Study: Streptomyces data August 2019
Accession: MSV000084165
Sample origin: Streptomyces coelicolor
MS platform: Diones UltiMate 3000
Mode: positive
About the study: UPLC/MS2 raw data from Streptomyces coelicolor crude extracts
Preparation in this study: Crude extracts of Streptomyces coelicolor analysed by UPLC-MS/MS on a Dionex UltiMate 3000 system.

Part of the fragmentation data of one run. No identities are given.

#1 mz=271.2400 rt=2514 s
57.0709[67] 69.0709[36] 71.0865[36] 83.0863[31] 103.0759[52] 117.0912[30] 182.1906[42] 200.2010[1000] 226.2166[46] 271.2375[147]

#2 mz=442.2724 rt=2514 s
92.0502[70] 177.0659[699] 187.0508[38] 219.0770[36] 274.1801[66] 319.2004[62] 334.2011[166] 393.2181[178] 410.2440[1000] 442.2695[129]

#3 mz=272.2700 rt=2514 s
57.0709[78] 69.0710[31] 71.0864[21] 83.0864[24] 103.0760[24] 183.1941[42] 200.2009[318] 201.2045[1000] 226.2369[30] 227.2212[29]

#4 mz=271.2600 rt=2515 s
57.0710[76] 69.0709[32] 71.0865[44] 83.0863[32] 103.0760[38] 182.1905[46] 200.2009[1000] 225.2328[30] 226.2162[36] 271.2634[107]

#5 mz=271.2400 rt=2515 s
57.0709[64] 69.0709[25] 71.0865[36] 83.0863[27] 103.0759[40] 182.1905[40] 200.2010[1000] 225.2326[25] 226.2171[37] 271.2373[129]

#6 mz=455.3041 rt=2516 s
56.9659[35] 196.2072[61] 204.1130[447] 212.2034[36] 224.2003[262] 232.1082[1000] 232.1286[56] 455.3018[876]

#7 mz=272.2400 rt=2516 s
57.0710[82] 83.0866[21] 103.0762[27] 183.1946[30] 200.2011[273] 201.2044[1000] 226.2350[20] 227.2213[29] 272.2418[165]

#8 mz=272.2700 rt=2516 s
57.0709[67] 71.0864[25] 83.0865[23] 103.0763[50] 183.1942[26] 200.2010[293] 201.2045[1000] 226.2359[21] 227.2209[29]

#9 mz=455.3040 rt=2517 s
107.8945[35] 115.1232[33] 155.0771[37] 190.0976[41] 196.2062[49] 204.1134[409] 224.2005[285] 232.1080[1000] 294.7980[35] 455.3025[827]

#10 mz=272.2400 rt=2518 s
57.0709[50] 183.1937[27] 200.2011[302] 201.2044[1000] 227.2187[29] 272.2413[165]

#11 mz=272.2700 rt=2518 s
57.0711[69] 83.0865[26] 183.1941[20] 200.2008[314] 201.2043[1000] 226.2375[24] 227.2212[49] 272.2678[130]

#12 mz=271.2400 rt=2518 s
57.0710[61] 69.0708[25] 71.0865[31] 83.0864[27] 103.0759[47] 182.1906[35] 200.2009[1000] 225.2325[26] 226.2165[37] 271.2372[146]

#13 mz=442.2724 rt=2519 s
92.0504[51] 136.8981[33] 177.0658[488] 187.0505[36] 219.0756[36] 274.1803[117] 334.2010[178] 393.2178[124] 410.2442[1000] 442.2704[132]

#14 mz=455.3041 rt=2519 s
156.8668[36] 159.2033[34] 196.2073[48] 204.1130[489] 224.2018[261] 232.1079[928] 269.1378[33] 374.4045[39] 437.2919[55] 455.3020[1000]

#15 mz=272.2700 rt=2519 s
57.0710[22] 183.1939[49] 200.2011[270] 201.2045[1000] 226.2355[48] 227.2196[41] 272.2672[114]

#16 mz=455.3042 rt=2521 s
180.1186[31] 204.1134[469] 224.2011[197] 232.1081[877] 349.8705[36] 427.3048[36] 437.2914[59] 440.3686[32] 455.3031[1000]

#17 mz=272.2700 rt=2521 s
57.0709[55] 183.1950[43] 200.2009[307] 201.2045[1000] 226.2366[40] 227.2199[22] 272.2679[119]

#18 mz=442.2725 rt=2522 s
68.0504[41] 92.0499[36] 175.0882[39] 177.0661[335] 274.1804[113] 319.2026[39] 334.2017[139] 393.2172[117] 410.2435[1000] 442.2698[158]

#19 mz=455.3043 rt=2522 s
196.2066[70] 204.1134[406] 224.2005[292] 232.1079[747] 272.0717[38] 295.0772[34] 455.3023[1000]

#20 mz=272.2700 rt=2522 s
57.0710[43] 103.0761[44] 183.1941[22] 200.2012[272] 201.2044[1000] 227.2198[49] 272.2675[93]

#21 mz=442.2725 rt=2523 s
68.0504[46] 92.0500[54] 175.0872[58] 177.0658[389] 274.1803[129] 334.2004[150] 393.2176[148] 410.2442[1000] 424.2614[51] 442.2723[218]

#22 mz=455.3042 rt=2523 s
108.9320[33] 196.2062[44] 204.1129[368] 224.2015[279] 232.1080[798] 292.1286[36] 308.0941[37] 427.3073[52] 437.2952[40] 455.3031[1000]

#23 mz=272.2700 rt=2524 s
57.0709[49] 71.0864[21] 183.1940[20] 200.2010[306] 201.2044[1000] 226.2368[42] 227.2201[45] 272.2677[88]

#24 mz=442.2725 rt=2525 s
92.0502[121] 175.0868[120] 177.0660[460] 274.1797[58] 319.2027[59] 334.2012[170] 393.2149[106] 410.2439[1000] 425.2412[49] 442.2701[214]

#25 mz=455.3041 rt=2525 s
135.9119[21] 153.8680[21] 196.2064[41] 204.1133[298] 224.2006[225] 232.1082[537] 307.2254[26] 336.8411[26] 437.2932[112] 455.3021[1000]

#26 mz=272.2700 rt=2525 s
57.0710[38] 183.1940[59] 200.2009[284] 201.2044[1000] 227.2198[36] 272.2674[92]

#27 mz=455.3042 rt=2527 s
97.9820[19] 171.0560[22] 196.2063[35] 204.1134[225] 224.2007[143] 232.1082[455] 427.3075[22] 437.2935[122] 446.9805[22] 455.3022[1000]

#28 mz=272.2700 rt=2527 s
57.0709[43] 183.1941[36] 200.2009[302] 201.2044[1000] 226.2360[38] 227.2210[20] 272.2676[93]

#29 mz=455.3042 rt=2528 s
196.2060[25] 204.1134[244] 206.0918[23] 224.2005[119] 232.1081[459] 232.1295[27] 340.0999[19] 394.2504[28] 437.2906[91] 455.3024[1000]

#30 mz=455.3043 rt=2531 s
196.2060[23] 204.1125[144] 206.0920[22] 224.2015[96] 232.1084[297] 264.8344[15] 339.3974[18] 394.2498[28] 437.2910[128] 455.3021[1000]

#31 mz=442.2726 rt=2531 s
92.0504[69] 177.0660[446] 274.1804[66] 310.1570[63] 319.2036[66] 334.2023[188] 393.2204[174] 410.2441[1000] 424.2604[66] 442.2718[192]

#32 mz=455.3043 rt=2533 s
149.1712[13] 150.0240[14] 204.1132[158] 206.0930[21] 206.1900[22] 224.2006[98] 232.1081[286] 394.2481[32] 437.2944[131] 455.3023[1000]

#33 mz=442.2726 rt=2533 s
92.0503[107] 175.0871[49] 177.0658[304] 274.1806[61] 319.2034[72] 334.2024[173] 382.2509[46] 393.2211[142] 410.2438[1000] 442.2707[242]

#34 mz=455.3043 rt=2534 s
204.1133[172] 224.2012[99] 232.1083[304] 274.0219[18] 388.2707[20] 394.2495[35] 407.2808[25] 437.2933[117] 455.3024[1000]

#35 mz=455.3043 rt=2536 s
64.9186[18] 204.1138[173] 206.0936[28] 224.2022[76] 232.1083[291] 280.2164[15] 394.2469[22] 402.4266[20] 437.2940[168] 455.3028[1000]

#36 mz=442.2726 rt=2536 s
68.0505[47] 92.0503[58] 175.0867[58] 177.0659[299] 274.1807[59] 319.1995[57] 334.2006[101] 393.2159[127] 410.2449[1000] 442.2716[146]

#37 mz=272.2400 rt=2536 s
57.0710[20] 183.1942[21] 200.2010[250] 201.2045[1000] 226.2360[37] 227.2199[35] 272.2415[175]

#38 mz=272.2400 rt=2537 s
57.0709[36] 83.0864[38] 183.1942[45] 200.2009[258] 201.2045[1000] 226.2359[30] 227.2204[50] 272.2416[214]

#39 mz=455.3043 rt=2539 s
193.8119[16] 204.1132[133] 206.0918[20] 224.2015[69] 232.1083[180] 394.2518[23] 407.2797[20] 433.3373[17] 437.2963[145] 455.3025[1000]

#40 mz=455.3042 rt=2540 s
172.0779[18] 204.1134[123] 206.0929[22] 224.2014[42] 232.1080[203] 292.9245[20] 394.2492[35] 407.2816[21] 437.2915[179] 455.3023[1000]

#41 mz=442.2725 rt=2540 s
68.0508[48] 124.0469[54] 175.0879[63] 177.0660[444] 274.1805[56] 275.2922[56] 334.2021[239] 393.2205[236] 410.2442[1000] 442.2726[404]

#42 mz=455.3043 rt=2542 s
157.9920[15] 204.1137[101] 206.0936[30] 210.9675[17] 224.2014[93] 232.1075[191] 234.1875[16] 394.2496[27] 437.2930[138] 455.3024[1000]

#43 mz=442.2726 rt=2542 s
75.0861[60] 109.0763[58] 175.0869[206] 177.0658[657] 274.1809[80] 334.2012[258] 385.0793[65] 393.2166[98] 410.2439[1000] 442.2688[334]

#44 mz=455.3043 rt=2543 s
181.8051[21] 204.1133[117] 206.0935[24] 224.2015[76] 232.1080[236] 255.2956[27] 394.2474[33] 407.2767[30] 437.2919[134] 455.3023[1000]

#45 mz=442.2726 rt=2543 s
140.0110[46] 175.0868[195] 177.0663[349] 274.1813[72] 324.8527[51] 334.2020[90] 393.2197[79] 410.2440[1000] 424.2606[70] 442.2737[358]

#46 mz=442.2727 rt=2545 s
92.0500[85] 175.0872[206] 177.0660[430] 187.0514[67] 240.9095[62] 312.8957[78] 334.2022[108] 408.3203[59] 410.2435[1000] 442.2736[424]

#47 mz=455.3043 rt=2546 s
196.2052[23] 204.1133[170] 206.0923[31] 224.2020[70] 232.1085[229] 394.2476[22] 406.2711[21] 407.2783[26] 437.2919[153] 455.3021[1000]

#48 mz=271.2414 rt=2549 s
57.0709[49] 71.0865[33] 95.0862[21] 103.0759[37] 117.0914[23] 182.1906[40] 200.2009[1000] 225.2327[28] 226.2164[38] 271.2375[142]

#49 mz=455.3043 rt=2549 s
196.2064[24] 204.1128[157] 206.0932[18] 224.2006[93] 232.1077[264] 349.0997[14] 378.3654[15] 394.2501[71] 437.2908[138] 455.3022[1000]

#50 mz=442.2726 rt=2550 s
175.0865[99] 177.0660[492] 334.2030[80] 382.2487[78] 393.2202[104] 410.2440[1000] 442.2703[410]

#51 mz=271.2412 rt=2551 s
57.0710[70] 71.0866[34] 83.0864[26] 103.0759[47] 117.0914[26] 182.1904[38] 200.2010[1000] 225.2326[28] 226.2166[42] 271.2374[143]

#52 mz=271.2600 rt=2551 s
57.0710[62] 69.0709[24] 71.0865[34] 83.0864[25] 103.0759[43] 182.1904[42] 200.2010[1000] 225.2332[26] 226.2167[33] 271.2637[110]

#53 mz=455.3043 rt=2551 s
196.2068[19] 204.1131[178] 206.0934[21] 224.2015[89] 232.1081[304] 386.9326[19] 394.2491[23] 407.2791[26] 437.2936[134] 455.3019[1000]

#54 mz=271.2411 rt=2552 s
57.0709[75] 69.0709[28] 71.0866[46] 83.0864[33] 103.0759[56] 182.1906[46] 200.2010[1000] 225.2332[35] 226.2167[41] 271.2374[155]

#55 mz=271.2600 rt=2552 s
57.0709[79] 69.0708[41] 71.0865[37] 83.0864[31] 103.0760[43] 117.0915[30] 182.1904[37] 200.2009[1000] 226.2164[42] 271.2635[118]

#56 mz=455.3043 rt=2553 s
171.0545[15] 204.1134[139] 206.0917[17] 224.2016[86] 232.1082[338] 394.2490[19] 437.2929[132] 455.3023[1000]

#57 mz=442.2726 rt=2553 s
68.0508[85] 121.8339[70] 177.0654[463] 268.0583[75] 274.1822[91] 334.2022[270] 393.2179[149] 410.2448[1000] 442.2755[465]

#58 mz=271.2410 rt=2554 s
57.0709[83] 69.0709[34] 71.0865[50] 83.0864[38] 103.0759[61] 117.0913[37] 182.1900[37] 200.2009[1000] 226.2164[40] 271.2373[156]

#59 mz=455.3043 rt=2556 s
118.0067[15] 186.1051[14] 204.1130[167] 224.2016[94] 232.1084[257] 394.2482[64] 437.2914[121] 455.3020[1000]

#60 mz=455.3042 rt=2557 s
166.9580[16] 196.2067[18] 204.1131[171] 224.2010[88] 232.1083[317] 259.1240[15] 362.4339[18] 394.2507[55] 437.2918[162] 455.3022[1000]

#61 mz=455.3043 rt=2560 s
102.1132[16] 133.9464[16] 174.9182[19] 204.1134[179] 224.2020[114] 232.1080[345] 265.1580[19] 394.2491[29] 437.2923[119] 455.3021[1000]

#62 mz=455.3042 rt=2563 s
159.0777[27] 196.2066[39] 202.9828[29] 204.0973[24] 204.1131[183] 224.2009[129] 232.1083[437] 394.2495[45] 437.2909[91] 455.3023[1000]

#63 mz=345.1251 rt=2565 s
91.0567[24] 185.0465[27] 186.0555[121] 228.0653[1000] 271.0919[24] 345.1232[970]

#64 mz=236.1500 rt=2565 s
81.0705[30] 86.0944[28] 94.8806[29] 95.0860[30] 153.0749[31] 196.8712[28] 204.1132[1000] 212.2021[169] 236.1523[285]

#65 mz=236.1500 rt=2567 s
57.9568[22] 72.0453[27] 86.0610[33] 121.1013[26] 136.1582[25] 159.0921[37] 194.1911[34] 204.1131[1000] 212.2019[134] 236.1522[287]

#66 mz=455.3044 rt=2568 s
83.8955[34] 169.0774[36] 196.2066[47] 204.1131[405] 210.0939[43] 224.2009[273] 232.1082[1000] 455.3024[967]

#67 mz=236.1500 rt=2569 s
72.0454[40] 75.9846[32] 97.0947[30] 141.0195[28] 159.0917[55] 204.1132[1000] 212.2016[117] 222.1547[53] 236.1525[169]

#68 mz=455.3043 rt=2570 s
107.0412[43] 154.1850[48] 204.1128[529] 224.2013[371] 232.1086[1000] 280.3319[47] 347.8147[54] 362.4362[54] 426.8128[47] 455.3025[901]

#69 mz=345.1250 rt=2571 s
172.0766[28] 185.0477[24] 186.0552[118] 228.0654[1000] 345.1233[979]

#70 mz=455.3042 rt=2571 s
62.0436[39] 68.0608[40] 78.9813[41] 160.0855[40] 167.8648[46] 196.2070[74] 204.1130[411] 224.2009[269] 232.1082[1000] 455.3036[788]

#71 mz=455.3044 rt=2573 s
70.9707[41] 138.9487[46] 186.2108[45] 190.0987[51] 204.1135[448] 224.2013[299] 232.1081[1000] 455.3014[812]

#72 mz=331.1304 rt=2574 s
210.0911[135] 227.1180[250] 252.1024[62] 253.0972[85] 269.1283[625] 270.1130[129] 271.1076[1000] 272.1155[116] 285.1242[60] 287.1392[199]

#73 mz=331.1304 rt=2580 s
210.0910[106] 227.1181[217] 252.1028[47] 253.0973[90] 269.1283[582] 270.1127[109] 271.1075[1000] 272.1155[91] 285.1228[47] 287.1394[161]

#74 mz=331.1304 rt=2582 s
210.0921[118] 224.1066[23] 227.1178[195] 253.0972[106] 269.1281[506] 270.1123[101] 271.1076[1000] 272.1160[96] 285.1243[37] 287.1390[196]

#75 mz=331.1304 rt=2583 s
58.9168[28] 210.0912[64] 224.1076[28] 227.1187[170] 253.0982[116] 269.1285[424] 270.1114[54] 271.1077[1000] 272.1160[40] 287.1392[223]

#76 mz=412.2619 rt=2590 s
101.0607[99] 111.0534[57] 135.0558[135] 205.0616[115] 205.8163[71] 217.1585[731] 231.0765[1000] 385.9160[76] 395.2332[374] 412.2612[234]

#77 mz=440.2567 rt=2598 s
175.0867[1000] 177.0662[76] 219.0769[92] 332.1861[150] 338.1510[127] 369.3321[74] 408.2273[581] 412.2607[113] 422.2455[315] 440.2617[107]

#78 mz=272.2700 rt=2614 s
57.0709[118] 58.0742[74] 69.0709[94] 71.0865[127] 83.0864[75] 84.9604[63] 103.0754[93] 192.9106[95] 220.9058[79] 272.2664[1000]

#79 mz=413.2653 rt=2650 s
60.0922[51] 63.9122[56] 80.9424[51] 367.2565[549] 395.2523[396] 413.2635[1000]

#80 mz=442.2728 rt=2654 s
59.0502[793] 117.0917[324] 175.0874[82] 177.0660[428] 248.2027[73] 334.2014[254] 382.2505[236] 410.2454[617] 424.2588[92] 442.2701[1000]

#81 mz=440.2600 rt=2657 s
175.0868[1000] 177.0662[144] 198.8493[47] 379.3528[43] 408.2263[66] 412.2598[153] 412.4958[52] 440.2544[80]

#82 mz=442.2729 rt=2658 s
59.0502[895] 117.0916[279] 161.0712[197] 177.0664[338] 205.0600[81] 334.2003[90] 382.2484[270] 410.2432[487] 424.2598[98] 442.2720[1000]

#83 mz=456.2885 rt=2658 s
130.1521[41] 178.9087[54] 204.1129[403] 206.0923[842] 410.2809[181] 438.2749[614] 456.2865[1000]

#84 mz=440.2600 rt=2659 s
51.9621[30] 126.9707[42] 146.0707[49] 175.0868[1000] 177.0663[72] 179.9372[41] 249.2030[39] 408.2283[53] 412.2596[166]

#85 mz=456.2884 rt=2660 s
204.1132[403] 206.0924[1000] 231.1005[53] 287.2238[44] 337.0286[47] 395.2326[45] 410.2802[172] 420.2643[84] 438.2763[912] 456.2867[954]

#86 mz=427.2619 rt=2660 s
175.0871[75] 177.0659[85] 280.2134[77] 349.2263[95] 377.2198[97] 381.2533[872] 391.2394[123] 395.2331[125] 409.2483[1000] 427.2639[115]

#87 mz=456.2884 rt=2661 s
204.1135[294] 206.0925[848] 330.2069[28] 343.2383[33] 392.0544[26] 395.2339[27] 410.2809[320] 420.2658[61] 438.2757[1000] 456.2865[767]

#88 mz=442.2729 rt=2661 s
59.0503[614] 117.0915[264] 161.0714[224] 177.0652[294] 248.2006[71] 334.2005[84] 382.2479[314] 410.2430[478] 424.2603[171] 442.2721[1000]

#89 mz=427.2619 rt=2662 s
156.1601[59] 177.0668[115] 208.1367[55] 335.1125[71] 349.2258[81] 377.2256[94] 381.2529[810] 395.2343[97] 409.2487[1000] 427.2608[294]

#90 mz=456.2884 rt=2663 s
204.1128[167] 206.0927[576] 343.2383[86] 349.2296[27] 350.2265[26] 395.2345[32] 410.2803[257] 420.2668[135] 438.2754[1000] 456.2862[700]

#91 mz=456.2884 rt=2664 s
204.1137[102] 206.0926[579] 343.2377[32] 349.2263[23] 395.2365[53] 410.2805[222] 420.2655[119] 438.2758[1000] 456.2869[564]

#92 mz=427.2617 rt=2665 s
150.1633[53] 175.0875[47] 175.9655[48] 177.0660[108] 349.2252[119] 377.2216[97] 381.2543[663] 395.2324[218] 409.2486[1000] 427.2678[82]

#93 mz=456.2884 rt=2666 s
204.1128[123] 206.0925[602] 343.2385[54] 377.2239[39] 395.2318[52] 410.2805[292] 420.2639[97] 438.2757[1000] 456.2861[600]

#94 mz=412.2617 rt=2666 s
87.0444[35] 101.0607[26] 171.0790[261] 198.1208[20] 214.8802[22] 287.3445[21] 334.2605[21] 366.2540[718] 394.2491[708] 412.2595[1000]

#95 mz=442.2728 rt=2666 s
59.0502[482] 117.0914[129] 161.0714[136] 177.0660[158] 334.2002[108] 382.2487[292] 406.2147[94] 410.2446[272] 424.2604[113] 442.2717[1000]

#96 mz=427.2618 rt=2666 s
175.0859[57] 177.0659[101] 235.1711[54] 265.9535[56] 349.2273[85] 377.2218[91] 381.2532[874] 395.2349[92] 409.2478[1000] 427.2614[241]

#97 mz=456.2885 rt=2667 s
204.1137[76] 206.0924[515] 343.2395[43] 377.2227[39] 395.2338[49] 410.2807[251] 420.2640[110] 438.2756[1000] 456.2865[536]

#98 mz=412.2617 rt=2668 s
80.9832[16] 87.0447[32] 104.1038[18] 156.8332[19] 171.0791[191] 316.7627[21] 325.2192[19] 366.2543[758] 394.2485[685] 412.2593[1000]

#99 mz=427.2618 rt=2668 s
175.0869[60] 177.0665[227] 199.9943[45] 222.1788[45] 349.2277[179] 377.2218[178] 381.2535[818] 395.2337[167] 409.2488[1000] 427.2629[231]

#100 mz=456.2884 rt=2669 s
204.1131[67] 206.0925[463] 343.2377[60] 349.2285[28] 377.2225[27] 395.2324[50] 410.2799[227] 420.2651[99] 438.2755[1000] 456.2862[493]
